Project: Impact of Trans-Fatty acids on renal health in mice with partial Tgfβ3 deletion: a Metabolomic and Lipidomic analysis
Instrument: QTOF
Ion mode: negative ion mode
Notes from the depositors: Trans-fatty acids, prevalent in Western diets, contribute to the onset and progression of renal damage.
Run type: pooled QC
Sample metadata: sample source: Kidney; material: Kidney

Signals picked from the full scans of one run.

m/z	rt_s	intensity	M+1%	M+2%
126.995	54	4.5e4	7	29
368.088	54	7.0e3	15	17
243.027	54	4.6e3	-	-
280.983	54	4.4e3	-	-
354.072	55	5.3e3	14	-
152.904	55	4.1e3	-	-
330.980	55	4.1e3	-	-
409.108	56	6.3e3	24	-
136.910	57	4.2e3	-	-
96.967	58	2.2e4	-	-
166.920	58	4.5e3	-	-
151.897	60	4.1e3	-	-
269.123	64	4.8e3	15	-
347.093	65	4.6e3	-	-
289.087	67	7.8e3	-	-
982.990	69	7.4e3	-	-
96.960	70	1.7e4	-	-
311.223	71	6.0e3	24	-
239.065	81	5.6e3	-	-
417.228	82	8.3e3	27	7
265.148	83	1.6e5	13	4
96.961	84	2.3e4	-	-
297.154	89	2.4e4	19	5
309.175	94	5.9e4	15	-
666.060	97	3.4e4	46	14
353.201	99	3.4e4	17	6
295.228	99	7.3e3	18	-
397.227	102	1.6e4	20	-
441.254	103	8.0e3	23	9
311.170	104	1.0e5	17	5
485.280	104	3.8e3	26	-
297.244	108	8.0e3	22	-
293.180	115	5.5e4	16	6
421.227	117	4.6e3	22	-
507.273	119	6.3e3	31	6
555.274	119	4.6e3	33	-
329.030	122	1.0e4	-	-
325.185	123	1.2e5	17	5
544.268	128	7.1e3	29	6
500.279	130	6.8e4	-	-
